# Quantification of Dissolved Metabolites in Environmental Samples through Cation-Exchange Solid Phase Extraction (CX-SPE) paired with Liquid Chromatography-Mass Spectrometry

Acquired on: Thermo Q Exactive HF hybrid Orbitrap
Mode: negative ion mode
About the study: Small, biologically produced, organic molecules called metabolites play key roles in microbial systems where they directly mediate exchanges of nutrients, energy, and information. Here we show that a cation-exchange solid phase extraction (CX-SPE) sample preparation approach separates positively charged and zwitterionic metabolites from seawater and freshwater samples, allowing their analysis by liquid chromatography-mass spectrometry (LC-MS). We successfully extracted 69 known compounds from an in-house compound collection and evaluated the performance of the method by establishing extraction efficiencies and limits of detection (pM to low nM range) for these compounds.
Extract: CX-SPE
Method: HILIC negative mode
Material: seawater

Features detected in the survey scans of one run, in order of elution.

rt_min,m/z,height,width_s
2.95,272.019,1.6e5,166
2.95,61.027,8.2e4,34
2.95,147.019,5.3e4,11
2.96,167.053,1.0e5,5
2.96,108.044,4.0e4,9
2.98,224.944,6.2e4,14
2.99,96.044,4.5e4,46
2.99,167.034,4.1e4,18
3.05,122.035,1.6e5,14
3.05,157.991,7.9e4,7
3.07,229.018,2.2e5,22
3.09,198.041,5.3e4,9
3.10,205.017,9.5e4,27
3.10,167.997,4.0e4,36
3.12,130.057,5.3e4,14
3.12,157.012,4.0e4,10
3.15,88.003,2.5e5,9
3.16,137.035,2.1e5,37
3.16,128.054,1.1e5,15
3.16,134.864,7.2e4,50
3.16,228.089,6.7e4,16
3.16,230.105,6.5e4,7
3.16,95.060,5.4e4,14
3.16,326.188,4.7e4,96
3.16,111.044,4.1e4,41
3.18,124.051,3.3e5,9
3.18,122.035,3.0e5,9
3.18,175.062,2.3e5,9
3.18,144.056,2.0e5,9
3.18,177.078,2.0e5,9
3.18,134.071,2.0e5,8
3.18,172.062,1.9e5,9
3.18,189.078,1.7e5,9
3.18,121.040,1.5e5,10
3.18,161.083,1.4e5,9
3.18,202.073,1.2e5,9
3.18,158.046,1.1e5,14
3.18,94.040,9.8e4,8
3.18,158.072,8.7e4,19
3.18,127.050,8.4e4,16
3.18,169.053,8.4e4,21
3.18,139.051,7.8e4,23
3.18,134.059,7.1e4,11
3.18,174.067,6.7e4,22
3.18,182.997,6.0e4,14
3.18,237.090,5.3e4,12
3.18,150.030,5.3e4,10
3.18,189.089,4.7e4,10
3.18,205.073,4.3e4,12
3.20,186.078,2.6e5,9
3.20,138.066,2.2e5,6
3.20,65.997,2.0e5,9
3.20,96.056,1.9e5,17
3.20,243.993,1.7e5,9
3.20,149.046,1.6e5,8
3.20,108.019,1.5e5,8
3.20,196.910,1.5e5,9
3.20,167.053,1.4e5,17
3.20,184.062,1.1e5,44
3.20,109.051,8.9e4,8
3.20,148.062,8.3e4,15
3.20,84.019,7.9e4,35
3.20,98.035,7.7e4,7
3.20,214.026,7.0e4,16
3.20,126.952,6.1e4,7
3.20,149.083,5.2e4,19
3.20,248.024,4.8e4,12
3.21,93.008,2.1e5,8
3.21,173.083,1.7e5,9
3.21,113.035,1.1e5,53
3.21,126.904,1.0e5,9
3.21,191.094,8.6e4,12
3.21,85.040,8.4e4,79
3.21,212.018,6.9e4,70
3.21,151.006,5.8e4,22
3.21,241.218,5.4e4,74
3.21,176.094,5.2e4,9
3.21,84.027,5.1e4,12
3.21,211.074,5.0e4,7
3.21,125.071,4.8e4,16
3.21,61.004,4.6e4,7
3.21,255.100,4.4e4,7
3.21,146.046,4.2e4,13
3.23,196.025,2.5e5,9
3.23,152.035,2.4e5,8
3.23,128.009,9.5e4,9
3.23,148.070,7.8e4,21
3.23,200.986,5.9e4,8
3.23,199.073,5.5e4,19
3.23,228.205,4.6e4,34
3.24,82.960,4.3e4,45
3.26,226.018,7.5e4,35
3.26,120.019,6.2e4,18
3.26,144.975,5.4e4,26
3.26,225.077,4.4e4,27
3.26,102.019,4.2e4,13
3.27,138.019,1.5e5,22
3.27,230.043,4.5e4,21
3.29,122.024,1.5e5,47
3.30,229.037,1.4e5,18
3.32,196.987,1.4e5,13
3.32,115.998,8.0e4,13
3.32,76.003,4.9e4,13
3.35,66.009,3.1e5,15
3.35,135.067,2.4e5,6
3.35,162.067,1.9e5,7
3.35,138.066,1.8e5,9
3.35,123.067,1.8e5,5
3.35,162.078,1.7e5,7
3.35,97.040,1.6e5,7
3.35,69.008,1.2e5,5
3.35,190.073,1.2e5,17
3.35,136.039,1.2e5,8
3.35,79.029,1.1e5,9
3.35,167.053,1.1e5,14
3.35,161.046,1.0e5,5
3.35,160.062,9.9e4,14
3.35,114.068,9.7e4,22
3.35,146.035,9.7e4,7
3.35,165.077,8.3e4,5
3.35,152.046,6.8e4,5
3.35,189.089,5.8e4,4
3.35,117.020,5.3e4,12
3.35,140.046,5.0e4,18
3.35,215.094,4.4e4,7
3.37,93.045,1.2e5,31
3.37,229.145,7.6e4,21
3.37,133.059,6.9e4,19
3.37,176.082,5.7e4,19
3.37,230.029,5.7e4,19
3.37,179.057,5.1e4,36
3.37,187.073,5.1e4,27
3.38,143.034,1.5e5,37
3.38,132.867,1.1e5,33
3.40,160.991,1.5e5,14
3.40,134.009,7.5e4,12
3.40,154.050,5.1e4,23
3.41,61.002,2.5e5,4
3.41,112.070,6.0e4,20
3.43,88.039,1.1e5,16
3.43,83.049,6.4e4,21
3.43,154.081,6.0e4,14
3.48,61.996,3.0e5,15
3.48,181.991,1.7e5,14
3.48,168.030,1.7e5,10
3.48,183.992,1.4e5,11
3.49,214.018,2.7e5,18
3.49,65.997,1.4e5,6
3.49,201.998,9.7e4,13
3.51,138.030,5.8e4,56
3.52,127.039,1.7e5,41
3.52,113.060,5.7e4,86
3.52,130.938,5.7e4,9
3.52,379.138,4.3e4,30
3.52,198.954,4.2e4,43
3.54,128.941,1.8e5,8
3.54,163.006,5.8e4,14
3.54,166.014,4.8e4,29
3.54,108.995,4.1e4,30
3.59,142.014,1.5e5,9
3.59,78.973,4.7e4,9
3.60,92.049,1.2e5,137
3.60,386.834,6.1e4,11
3.60,145.040,5.6e4,20
3.60,178.050,4.6e4,37
3.62,137.046,6.4e4,21
3.62,94.040,6.0e4,18
3.62,155.946,4.0e4,24
3.62,82.960,4.0e4,38
3.63,90.009,3.1e5,4
3.63,122.035,2.7e5,22
3.63,198.078,1.8e5,15
3.63,202.073,1.2e5,14
3.63,119.061,1.2e5,22
3.63,133.040,1.2e5,5
3.63,174.078,1.1e5,22
3.63,216.089,1.0e5,15
3.63,141.074,9.3e4,15
3.63,164.082,8.7e4,18
3.63,237.090,5.7e4,35
3.63,147.031,5.4e4,56
3.63,253.018,4.6e4,9
3.63,265.158,4.5e4,31
3.63,178.073,4.3e4,20
3.63,229.084,4.3e4,6
3.63,131.043,4.2e4,38
3.63,162.030,4.2e4,11
3.65,167.053,1.2e5,12
3.65,117.928,6.6e4,14
3.65,200.173,5.4e4,34
3.65,151.051,5.2e4,61
3.65,221.082,4.7e4,34
3.65,138.970,4.6e4,10
3.66,87.019,1.1e5,11
3.66,154.014,9.2e4,10
3.66,166.957,5.8e4,31
3.66,170.082,4.3e4,39
3.68,242.013,2.1e5,12
3.68,230.013,1.3e5,10
3.68,229.018,1.0e5,7
